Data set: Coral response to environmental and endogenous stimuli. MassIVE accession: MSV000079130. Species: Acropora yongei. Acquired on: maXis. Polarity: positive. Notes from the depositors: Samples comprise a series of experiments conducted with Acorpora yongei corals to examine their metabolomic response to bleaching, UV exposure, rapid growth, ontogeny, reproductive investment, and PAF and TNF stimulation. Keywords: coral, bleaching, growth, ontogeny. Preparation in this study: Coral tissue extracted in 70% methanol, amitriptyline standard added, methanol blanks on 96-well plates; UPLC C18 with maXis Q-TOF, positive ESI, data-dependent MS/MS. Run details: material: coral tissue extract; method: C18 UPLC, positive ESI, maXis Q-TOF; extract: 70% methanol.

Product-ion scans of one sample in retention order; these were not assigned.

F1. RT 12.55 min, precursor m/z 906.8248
<pre>
158.9643, 13.7
200.9544, 13.7
217.0429, 12.0
226.9524, 76.6
227.9575, 20.0
242.9231, 12.6
294.9364, 26.9
362.9244, 98.9
363.9163, 26.6
394.9104, 12.9
407.2494, 12.3
410.8477, 11.4
420.8922, 13.1
430.9109, 100.0
431.9125, 12.9
432.9016, 15.1
491.2856, 13.4
495.1219, 14.9
498.8924, 68.6
500.9489, 13.7
563.8353, 12.9
566.8926, 49.1
624.8152, 15.1
632.7798, 14.9
638.9022, 14.3
643.1649, 16.0
702.8602, 15.4
838.8392, 11.4
</pre>

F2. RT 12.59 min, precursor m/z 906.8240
<pre>
103.0091, 11.7
158.9656, 14.4
200.9528, 13.9
226.9563, 47.3
242.9183, 11.2
270.9789, 16.7
276.9363, 13.2
294.9397, 33.6
302.9796, 11.4
362.9308, 74.1
379.1805, 12.7
404.9164, 14.2
422.8880, 10.9
430.9168, 100.0
432.8500, 16.9
432.9494, 11.4
434.7318, 10.9
459.2512, 13.9
488.9081, 13.9
498.8987, 68.7
502.9124, 12.9
563.8154, 11.4
566.8956, 30.3
570.9244, 12.4
634.8663, 15.7
706.8354, 12.7
710.9578, 12.9
832.8657, 13.4
</pre>

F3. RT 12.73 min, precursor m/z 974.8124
<pre>
158.9645, 19.5
164.0765, 12.4
216.9205, 12.2
226.9507, 68.6
229.9608, 11.5
270.9751, 10.6
294.9321, 9.5
315.1587, 10.0
362.2381, 11.5
362.9247, 31.2
430.9131, 100.0
495.1634, 12.4
498.9014, 36.7
541.8919, 10.4
565.2888, 9.5
566.8870, 32.5
573.1612, 12.2
582.8787, 10.4
583.8834, 9.5
634.8771, 23.9
636.8686, 15.5
637.3608, 9.7
640.8424, 10.2
662.1663, 10.0
702.8582, 22.4
719.8621, 12.2
772.8807, 10.0
840.6817, 11.1
</pre>

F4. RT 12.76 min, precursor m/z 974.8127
<pre>
135.0042, 13.2
158.9617, 27.4
219.0626, 14.8
226.9538, 39.3
226.9947, 12.1
242.9271, 11.8
243.9377, 13.4
294.9352, 22.9
297.0137, 17.5
362.9243, 32.0
427.0936, 13.2
430.9135, 100.0
431.9315, 11.6
451.1627, 11.0
495.8323, 11.6
498.8988, 37.1
566.8890, 34.4
567.9085, 15.9
572.6943, 13.2
574.8252, 12.1
634.8812, 18.0
635.8708, 21.0
698.8885, 13.2
699.7937, 15.1
702.8510, 15.9
770.8383, 22.9
778.8342, 15.6
834.9961, 14.2
</pre>

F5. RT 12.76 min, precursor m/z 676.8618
<pre>
132.9861, 11.6
197.9743, 13.6
200.9535, 88.4
202.1162, 12.7
226.9539, 72.9
243.9408, 12.4
265.9547, 27.7
270.9745, 13.0
275.0922, 12.4
294.9455, 15.6
307.1933, 15.6
320.1813, 18.5
336.9281, 100.0
338.9591, 14.2
352.8981, 13.6
378.8981, 14.5
379.9176, 14.5
393.3037, 13.0
404.9087, 13.6
405.9185, 16.8
429.0123, 16.2
430.9125, 13.0
437.1920, 13.3
447.9010, 12.1
513.9963, 14.2
570.8718, 12.7
609.3046, 15.6
609.5256, 14.7
</pre>

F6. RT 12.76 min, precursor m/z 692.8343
<pre>
159.9678, 19.1
163.0737, 20.9
200.9527, 45.6
216.9250, 23.8
216.9645, 15.6
217.1052, 16.9
217.9418, 15.9
226.9520, 100.0
266.9736, 17.2
270.9750, 14.7
271.0865, 18.8
284.9088, 14.1
286.9112, 17.5
286.9633, 17.8
294.9413, 20.3
307.1584, 19.7
352.9001, 45.0
363.9294, 19.7
369.8838, 16.6
377.0719, 16.2
391.9275, 16.6
404.9271, 18.8
430.9147, 30.3
488.8730, 15.3
516.1462, 15.9
608.8871, 16.9
621.4193, 16.2
691.1341, 21.3
</pre>

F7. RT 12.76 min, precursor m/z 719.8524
<pre>
174.9421, 15.0
175.9649, 12.2
200.9522, 12.5
226.9523, 100.0
227.0007, 20.5
227.9552, 12.7
242.9222, 14.7
243.9425, 30.2
294.9355, 12.2
310.9304, 12.7
311.9306, 23.8
313.0988, 13.6
333.2238, 16.1
340.0298, 12.5
362.9269, 19.7
380.9679, 14.7
399.3257, 15.0
404.8994, 13.3
420.9997, 14.1
425.8565, 13.3
447.9241, 14.1
449.2541, 13.9
472.8810, 14.4
489.8811, 13.6
608.8527, 15.0
716.6406, 13.0
717.5413, 12.5
717.6852, 18.8
</pre>

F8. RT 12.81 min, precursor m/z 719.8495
<pre>
129.9878, 14.2
158.9643, 21.2
179.1022, 12.2
200.9572, 21.9
226.9513, 100.0
242.9291, 12.0
243.9390, 24.4
298.9106, 12.0
301.1582, 12.4
310.9276, 22.6
311.9280, 10.6
312.0264, 12.6
378.1633, 9.7
379.9146, 20.1
380.9448, 12.2
381.9188, 10.6
382.9151, 12.2
420.9026, 12.9
421.8995, 10.4
446.8955, 10.4
464.8649, 10.8
515.5552, 12.2
526.2426, 10.6
540.9809, 9.9
557.8905, 12.9
582.7792, 9.7
607.3867, 11.1
717.5642, 10.2
</pre>

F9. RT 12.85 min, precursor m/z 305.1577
<pre>
91.0548, 10.1
117.0607, 12.9
212.2406, 13.1
274.1312, 11.0
290.1618, 14.9
305.1543, 100.0
</pre>

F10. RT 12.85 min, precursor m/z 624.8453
<pre>
135.0035, 16.3
140.9550, 16.6
150.1278, 14.1
158.9615, 38.2
191.0582, 14.1
200.9530, 15.4
214.9630, 12.9
216.9213, 57.0
218.9236, 17.2
219.0969, 12.5
226.9490, 100.0
227.9602, 15.1
243.9389, 15.7
265.1712, 13.2
270.9738, 16.3
282.9760, 19.8
287.1222, 12.9
308.9209, 21.6
311.1425, 12.9
318.1390, 12.9
352.8403, 16.3
352.8903, 16.6
354.8956, 14.1
378.2149, 15.7
419.9816, 20.7
420.8871, 14.4
583.4816, 15.1
623.3387, 13.5
</pre>

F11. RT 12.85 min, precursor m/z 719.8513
<pre>
107.9662, 19.1
158.9625, 22.7
175.9535, 23.0
207.0253, 12.8
226.9498, 100.0
237.1432, 16.7
242.9564, 13.0
243.9462, 13.0
245.9424, 18.5
265.9620, 17.0
311.9258, 12.8
327.2262, 13.3
336.9274, 13.0
362.9241, 24.0
378.8344, 20.9
379.9047, 13.3
389.1883, 17.2
394.8903, 14.6
404.9188, 21.7
446.9055, 14.4
472.9007, 14.9
540.8734, 16.2
548.2967, 14.4
582.8616, 13.3
590.8210, 13.8
608.8657, 13.6
650.3762, 15.7
681.7247, 14.9
</pre>

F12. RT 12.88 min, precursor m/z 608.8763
<pre>
135.0020, 10.8
150.0506, 8.4
158.0331, 10.4
158.9627, 13.2
176.0681, 9.7
200.9532, 100.0
201.1415, 7.7
209.0876, 8.4
226.9531, 22.7
233.0800, 10.8
243.9418, 11.3
249.1030, 8.8
249.1375, 13.2
254.9859, 10.8
265.9674, 7.5
268.9575, 10.4
270.9805, 10.8
276.9440, 6.6
331.2218, 11.5
333.1552, 14.3
336.9320, 15.5
375.2813, 8.6
421.3228, 7.1
519.3165, 9.3
589.2051, 7.9
606.4253, 17.9
607.2928, 7.3
607.3516, 9.7
</pre>

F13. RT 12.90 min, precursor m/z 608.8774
<pre>
129.1047, 16.7
158.9633, 16.5
181.0603, 12.9
200.9515, 86.6
203.0690, 19.0
226.9534, 61.7
268.9360, 13.2
270.9862, 10.2
271.9831, 11.7
283.1361, 16.0
336.9264, 100.0
337.9283, 16.7
341.3502, 13.7
362.9230, 14.7
384.9126, 12.9
394.3166, 11.9
404.9157, 47.7
404.9507, 12.4
405.9204, 19.3
420.8833, 14.0
430.9126, 10.2
472.9077, 10.4
475.1170, 10.2
507.2845, 14.5
521.0069, 12.7
606.3636, 10.2
606.4077, 11.9
607.2803, 12.9
</pre>

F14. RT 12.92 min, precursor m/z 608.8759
<pre>
107.9628, 13.4
129.9879, 15.7
135.0018, 15.7
158.9670, 13.9
200.9530, 100.0
201.9612, 18.2
226.9529, 20.7
228.9506, 11.9
233.0743, 12.6
237.2124, 12.9
238.1021, 10.1
251.0862, 9.9
258.9165, 14.1
265.9608, 13.4
269.9677, 10.9
270.9822, 13.9
294.9294, 9.9
308.9511, 10.9
310.9272, 11.1
336.9363, 27.0
337.9312, 11.9
352.8915, 9.3
361.1756, 11.1
362.9250, 11.4
366.8939, 11.4
369.8197, 12.1
407.2800, 11.4
539.3530, 13.4
</pre>

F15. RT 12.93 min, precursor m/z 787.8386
<pre>
135.0045, 19.5
158.9643, 20.8
216.9387, 20.8
226.9481, 100.0
227.9498, 16.3
242.9356, 19.2
243.9407, 16.6
243.9694, 16.3
265.9640, 18.2
294.9395, 58.6
306.2531, 15.6
310.9246, 18.6
311.0114, 19.9
311.9272, 31.3
324.9502, 15.6
333.9444, 18.6
336.9256, 29.6
357.1588, 16.6
362.9193, 44.6
382.9815, 16.0
430.9166, 26.4
446.9087, 17.6
464.8780, 17.6
486.4747, 15.6
498.8916, 17.6
515.9170, 19.9
540.8828, 16.6
557.8813, 16.0
</pre>

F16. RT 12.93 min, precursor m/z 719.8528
<pre>
130.0106, 12.3
158.9661, 14.4
200.9584, 12.7
226.9520, 100.0
227.9517, 9.6
243.1029, 11.3
243.9415, 27.8
244.0627, 10.0
244.9855, 10.2
245.0835, 9.5
249.1065, 11.5
294.9446, 16.3
311.9274, 10.0
314.9900, 9.5
336.9182, 11.2
362.9253, 11.5
364.1696, 13.0
379.9265, 10.2
380.9593, 11.7
393.2957, 10.0
402.2671, 9.1
403.8493, 11.2
405.9236, 14.0
443.9519, 12.5
446.9130, 11.5
472.9055, 28.5
532.9248, 10.4
540.8839, 10.0
</pre>

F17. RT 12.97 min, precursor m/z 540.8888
<pre>
132.9816, 11.8
135.0042, 18.4
137.0188, 11.0
158.9601, 31.6
174.9501, 11.8
200.9518, 100.0
201.9579, 12.6
226.9532, 20.4
237.1168, 11.2
249.1091, 9.8
251.1266, 7.8
259.1657, 11.2
266.9737, 9.4
267.0973, 10.2
267.9892, 7.8
291.1201, 8.4
301.2094, 8.2
312.1207, 9.8
330.8957, 8.4
345.0946, 10.8
352.8907, 8.4
358.9731, 8.4
378.9117, 9.4
379.9333, 9.4
407.1384, 9.6
420.8569, 12.0
474.8850, 8.0
494.8138, 8.6
</pre>

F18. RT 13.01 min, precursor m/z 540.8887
<pre>
106.9622, 8.4
135.0044, 7.2
153.0520, 6.9
158.9646, 6.4
197.9706, 8.3
200.0031, 4.1
200.9534, 100.0
202.9465, 5.0
204.0651, 5.1
204.1931, 5.5
218.9099, 6.6
242.9260, 7.0
243.9414, 7.3
261.0856, 8.4
262.1608, 6.4
270.9814, 10.8
277.1729, 7.3
310.9265, 6.4
329.1718, 6.1
336.9276, 5.9
375.2393, 5.8
394.2879, 4.8
407.1673, 4.7
442.1713, 6.4
497.3857, 6.4
539.2927, 5.9
539.3481, 11.2
</pre>

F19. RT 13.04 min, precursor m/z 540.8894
<pre>
133.9913, 11.1
135.0022, 11.9
158.9682, 9.6
173.0839, 9.6
174.9558, 16.1
200.9532, 100.0
201.9528, 11.4
203.9061, 12.3
226.9518, 24.4
243.9477, 11.4
250.1190, 10.4
265.9647, 16.5
270.9759, 22.2
311.1589, 11.9
335.1821, 13.1
362.9251, 12.6
363.2171, 9.1
367.9049, 13.6
370.1911, 12.6
375.9184, 12.8
391.2394, 13.6
406.1362, 8.9
453.1699, 15.3
454.8364, 9.6
483.3195, 9.4
518.4290, 9.6
536.2379, 11.4
539.2977, 18.3
</pre>

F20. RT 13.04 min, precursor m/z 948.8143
<pre>
158.9680, 15.1
226.9516, 100.0
227.9589, 15.5
294.9417, 32.0
295.9488, 17.9
336.9296, 15.1
362.9236, 24.7
381.2850, 18.9
430.9148, 21.7
472.9008, 15.1
488.8611, 15.8
498.8895, 36.8
522.6744, 15.8
540.9081, 21.7
608.8771, 23.4
609.8763, 16.8
622.4187, 14.8
651.8893, 18.2
676.8670, 26.5
679.1135, 13.7
735.8586, 14.4
747.8651, 17.5
764.8428, 17.2
812.8276, 24.7
880.7709, 15.1
881.7565, 14.1
901.4437, 15.8
948.8145, 16.8
</pre>

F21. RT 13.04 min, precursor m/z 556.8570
<pre>
158.9677, 14.3
191.0707, 11.8
200.9554, 22.4
216.9261, 52.4
218.9185, 14.8
218.9483, 18.2
226.9520, 100.0
227.9548, 23.0
228.9576, 13.2
230.9289, 14.8
233.1928, 14.8
278.1746, 13.2
286.9019, 14.3
294.9404, 23.8
297.0420, 14.8
325.0723, 12.0
327.1783, 13.7
329.0529, 14.3
336.9349, 26.3
352.9000, 25.5
354.8881, 20.2
362.9125, 14.0
420.8866, 35.6
421.9161, 13.4
422.8855, 14.0
430.9172, 12.9
554.2444, 14.3
554.8677, 15.7
</pre>

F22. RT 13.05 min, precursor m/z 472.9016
<pre>
132.9980, 62.1
158.9653, 48.4
200.0117, 38.7
200.9497, 100.0
203.0204, 39.5
203.0658, 26.6
203.9828, 38.7
226.9444, 43.6
230.9282, 14.5
235.1175, 40.3
249.1411, 27.4
311.3871, 13.7
337.1708, 35.5
383.2581, 35.5
425.3240, 28.2
471.3466, 44.4
</pre>

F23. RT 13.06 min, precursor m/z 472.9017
<pre>
132.9817, 44.4
135.0020, 51.6
137.0562, 37.1
142.9571, 41.1
150.1384, 46.8
158.9602, 35.5
200.8537, 35.5
200.9556, 100.0
203.0682, 37.1
209.0703, 22.6
214.7893, 14.5
226.9519, 62.9
227.9555, 41.1
228.0328, 57.3
262.9150, 16.9
268.9644, 21.0
298.9172, 28.2
338.9412, 35.5
378.9141, 37.1
399.1551, 42.7
470.3210, 29.0
470.7484, 36.3
471.1846, 37.9
471.3319, 70.2
</pre>

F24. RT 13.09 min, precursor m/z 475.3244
<pre>
126.0495, 4.6
132.9909, 3.0
135.0019, 4.0
136.8211, 2.3
137.0097, 2.7
150.1239, 2.6
158.9598, 4.8
174.9582, 5.5
189.0484, 3.8
200.0565, 3.2
200.9548, 12.3
206.8892, 4.8
210.1884, 3.7
226.9501, 4.8
227.9556, 3.7
248.9885, 3.8
252.8743, 3.3
271.0608, 4.5
279.0512, 3.7
350.0929, 5.3
390.8887, 1.8
409.3023, 4.4
470.1660, 2.1
470.6969, 2.7
470.7703, 2.0
472.3304, 2.4
473.3479, 3.5
475.3247, 100.0
</pre>

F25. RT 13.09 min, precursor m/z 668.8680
<pre>
158.9648, 77.1
200.9513, 20.7
201.9582, 13.5
226.9521, 90.4
228.9603, 14.8
258.9153, 16.3
326.8936, 13.5
336.9370, 12.6
337.9382, 15.8
362.9250, 34.5
363.9361, 18.7
366.9126, 12.8
394.8877, 17.0
396.8782, 21.9
430.9136, 100.0
431.9214, 13.8
463.1242, 14.3
498.9035, 36.0
499.9215, 12.1
502.8763, 12.3
566.8800, 32.0
572.8668, 15.5
625.8635, 12.8
632.7981, 14.3
634.9175, 14.5
636.9099, 13.0
640.8536, 13.0
665.4542, 15.5
</pre>

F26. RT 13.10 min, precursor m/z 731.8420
<pre>
158.9665, 24.0
216.9209, 13.5
226.9525, 100.0
288.0894, 13.7
336.9292, 19.6
343.2011, 16.7
362.9200, 53.2
364.9330, 14.3
420.8805, 14.6
422.8809, 14.6
435.8996, 14.6
456.8882, 16.4
487.4711, 14.3
489.9128, 15.8
497.3233, 17.0
498.8809, 14.3
504.8564, 15.8
531.2625, 16.1
556.8639, 13.5
566.8985, 35.1
598.8541, 13.5
626.8320, 15.8
676.8638, 16.1
692.8297, 29.2
694.8550, 17.5
729.4045, 15.5
729.5120, 14.0
729.6249, 15.2
</pre>

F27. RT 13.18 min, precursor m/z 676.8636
<pre>
158.9651, 16.0
174.1277, 9.2
174.9612, 10.1
200.9522, 100.0
201.9529, 12.1
226.9516, 30.8
242.9232, 7.9
268.9403, 12.3
282.9047, 10.3
294.9425, 6.9
310.9204, 11.3
336.9270, 84.4
349.2859, 7.7
366.8980, 8.1
372.8958, 7.6
375.1088, 6.9
378.9083, 25.2
382.9273, 9.4
404.9164, 21.5
420.9032, 8.6
447.2332, 11.9
447.9279, 8.6
472.9001, 12.1
474.9516, 7.4
487.8983, 7.6
565.5511, 7.7
571.8775, 9.6
634.7632, 7.1
</pre>

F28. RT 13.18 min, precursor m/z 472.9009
<pre>
141.0743, 15.7
143.0241, 10.8
158.9619, 31.8
162.9396, 12.5
165.0498, 12.5
174.9521, 30.6
200.0653, 16.6
200.9538, 100.0
202.9525, 14.0
204.9647, 17.5
226.9506, 26.5
238.9014, 14.6
242.9387, 12.8
261.1117, 15.7
310.9240, 12.5
324.1474, 12.5
330.8968, 14.0
334.8800, 13.7
336.9298, 12.0
348.8955, 14.0
389.8435, 18.7
392.9145, 11.7
397.1666, 16.0
408.7758, 12.0
430.2596, 13.4
431.2344, 17.5
445.1565, 11.4
452.8102, 11.1
</pre>

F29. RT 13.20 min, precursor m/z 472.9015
<pre>
135.0055, 46.7
137.0612, 42.3
158.9606, 30.7
174.9428, 32.1
178.9188, 38.0
194.9420, 42.3
198.9522, 35.0
200.9552, 100.0
201.8681, 42.3
202.9644, 43.8
226.9057, 32.1
226.9547, 39.4
242.9439, 59.9
244.9000, 41.6
246.9474, 28.5
260.9414, 29.9
266.8999, 35.0
271.1236, 31.4
292.9031, 62.8
308.8851, 48.9
310.8749, 34.3
310.9170, 29.2
326.8979, 30.7
399.0449, 35.8
407.2202, 35.0
446.1818, 52.5
470.0462, 31.4
471.2680, 53.3
</pre>

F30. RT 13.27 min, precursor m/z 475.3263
<pre>
175.0376, 9.4
188.9230, 6.1
200.0692, 6.0
200.9418, 8.8
201.1196, 5.4
206.9298, 7.6
223.0610, 8.0
252.0777, 6.8
292.8998, 5.7
292.9270, 7.7
302.7737, 6.0
319.8907, 4.1
338.9275, 7.6
347.0989, 9.6
347.8928, 6.5
350.8948, 9.1
368.7762, 4.6
368.8488, 9.6
373.1035, 4.9
387.8541, 8.3
393.8738, 5.5
405.1587, 5.0
430.8503, 5.5
432.2643, 5.7
440.8633, 4.9
455.1935, 6.3
473.3122, 10.1
475.3271, 100.0
</pre>
